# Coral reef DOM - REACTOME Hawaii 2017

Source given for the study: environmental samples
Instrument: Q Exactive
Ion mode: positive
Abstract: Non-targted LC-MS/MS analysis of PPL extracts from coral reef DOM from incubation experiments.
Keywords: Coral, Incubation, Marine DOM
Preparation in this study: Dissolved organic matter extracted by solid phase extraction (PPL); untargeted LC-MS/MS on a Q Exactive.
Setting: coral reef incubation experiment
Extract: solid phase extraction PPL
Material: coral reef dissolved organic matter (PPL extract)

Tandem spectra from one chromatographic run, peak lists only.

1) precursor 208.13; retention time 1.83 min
peak_mz = 105.070; 133.065; 151.075; 163.039; 163.075; 184.969; 190.086; 208.134
RelativeIntensity = 13; 10; 38; 100; 6; 4; 5; 38

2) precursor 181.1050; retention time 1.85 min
peak_mz = 135.044; 136.047; 181.106
RelativeIntensity = 33; 100; 32

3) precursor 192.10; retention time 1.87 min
peak_mz = 91.054; 105.070; 119.049; 119.993; 133.065; 138.091; 147.044; 149.060; 164.107; 165.055; 165.968; 174.091; 174.128; 192.102
RelativeIntensity = 2; 2; 43; 5; 10; 5; 11; 7; 2; 31; 2; 6; 2; 100

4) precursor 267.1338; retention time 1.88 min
peak_mz = 117.091; 119.049; 194.081; 194.118; 195.029; 205.109; 208.097; 221.129; 222.077; 222.112; 240.087; 249.124; 249.161; 267.134
RelativeIntensity = 3; 3; 12; 7; 22; 14; 31; 3; 58; 28; 3; 29; 3; 100

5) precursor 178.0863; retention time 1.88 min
peak_mz = 105.034; 119.049; 133.028; 151.039; 178.086
RelativeIntensity = 5; 4; 11; 100; 19

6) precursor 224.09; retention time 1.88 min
peak_mz = 179.034; 179.070; 206.081; 224.092
RelativeIntensity = 100; 21; 34; 42

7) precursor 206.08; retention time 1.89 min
peak_mz = 133.028; 179.034; 188.106; 206.080
RelativeIntensity = 6; 100; 6; 36

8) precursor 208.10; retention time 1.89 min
peak_mz = 105.070; 133.065; 151.075; 163.039; 163.075; 190.086; 208.096
RelativeIntensity = 12; 11; 40; 100; 4; 4; 42

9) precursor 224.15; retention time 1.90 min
peak_mz = 179.034; 179.070; 206.081; 224.146
RelativeIntensity = 100; 19; 26; 8

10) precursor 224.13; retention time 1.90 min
peak_mz = 179.034; 179.070; 206.081
RelativeIntensity = 100; 20; 26

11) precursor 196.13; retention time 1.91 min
peak_mz = 133.028; 151.039; 151.075; 178.086; 196.133
RelativeIntensity = 10; 62; 12; 100; 5

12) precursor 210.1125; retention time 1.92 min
peak_mz = 119.049; 147.044; 165.055; 179.034; 192.102; 210.113
RelativeIntensity = 7; 8; 100; 8; 84; 27

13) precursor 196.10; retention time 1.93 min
peak_mz = 121.065; 133.028; 151.039; 151.075; 178.086; 196.097
RelativeIntensity = 6; 9; 60; 16; 100; 19

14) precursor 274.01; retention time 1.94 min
peak_mz = 228.950; 274.007
RelativeIntensity = 100; 51

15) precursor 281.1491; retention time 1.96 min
peak_mz = 119.049; 123.079; 136.062; 164.107; 192.101; 208.097; 219.113; 221.129; 235.107; 245.129; 263.103; 263.139; 264.085; 281.150
RelativeIntensity = 1; 1; 3; 3; 3; 1; 2; 3; 3; 21; 6; 24; 1; 100

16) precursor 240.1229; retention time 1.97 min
peak_mz = 84.081; 89.060; 102.091; 105.070; 165.055; 177.020; 177.055; 195.065; 195.122; 208.096; 208.132; 222.079; 222.112; 240.123
RelativeIntensity = 21; 5; 15; 6; 6; 5; 11; 16; 13; 5; 4; 6; 29; 100

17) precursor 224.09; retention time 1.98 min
peak_mz = 84.081; 102.091; 179.034; 179.070; 206.081; 224.092
RelativeIntensity = 5; 5; 100; 38; 18; 42

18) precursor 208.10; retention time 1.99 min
peak_mz = 151.075; 163.039; 190.086; 208.097
RelativeIntensity = 9; 100; 7; 46

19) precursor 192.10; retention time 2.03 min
peak_mz = 91.054; 119.049; 119.994; 128.107; 131.925; 133.065; 147.044; 149.060; 165.055; 174.091; 192.101
RelativeIntensity = 3; 60; 6; 11; 6; 11; 17; 7; 44; 8; 100

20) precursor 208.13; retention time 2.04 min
peak_mz = 151.075; 163.039; 208.133
RelativeIntensity = 7; 100; 24

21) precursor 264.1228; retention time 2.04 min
peak_mz = 160.112; 174.092; 190.087; 200.107; 202.124; 204.101; 218.118; 220.133; 228.101; 236.129; 246.112; 246.150; 247.108; 264.123
RelativeIntensity = 3; 1; 1; 1; 1; 1; 5; 1; 1; 1; 12; 1; 1; 100

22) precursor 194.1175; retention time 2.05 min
peak_mz = 91.054; 107.049; 121.065; 135.044; 147.117; 148.111; 149.060; 163.039; 167.071; 176.070; 176.107; 194.118
RelativeIntensity = 3; 3; 7; 40; 3; 2; 10; 6; 2; 2; 5; 100

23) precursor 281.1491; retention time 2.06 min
peak_mz = 119.049; 122.071; 123.079; 136.062; 164.107; 192.101; 208.096; 235.108; 236.091; 245.129; 249.124; 263.102; 263.138; 281.149
RelativeIntensity = 2; 2; 6; 2; 3; 2; 2; 2; 2; 24; 2; 5; 22; 100

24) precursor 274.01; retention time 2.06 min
peak_mz = 138.091; 228.950; 274.007
RelativeIntensity = 4; 100; 50

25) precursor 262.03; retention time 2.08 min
peak_mz = 216.968; 244.134
RelativeIntensity = 100; 4

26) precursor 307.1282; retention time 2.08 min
peak_mz = 136.077; 201.103; 219.114; 229.097; 243.113; 245.129; 261.123; 263.140; 271.106; 289.085; 289.118; 289.153; 290.103; 307.129
RelativeIntensity = 1; 4; 2; 4; 2; 5; 5; 2; 5; 4; 27; 4; 2; 100

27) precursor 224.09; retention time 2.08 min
peak_mz = 84.081; 179.034; 179.070; 206.081; 224.092
RelativeIntensity = 4; 100; 28; 5; 41

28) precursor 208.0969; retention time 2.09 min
peak_mz = 131.049; 149.060; 151.075; 163.039; 208.097
RelativeIntensity = 7; 7; 11; 100; 46

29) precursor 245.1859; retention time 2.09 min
peak_mz = 83.086; 100.112; 117.139; 209.165; 210.149; 227.176; 245.186
RelativeIntensity = 4; 91; 7; 22; 5; 9; 100

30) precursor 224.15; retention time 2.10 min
peak_mz = 84.081; 179.034; 179.070; 206.081; 224.147
RelativeIntensity = 4; 100; 30; 4; 10
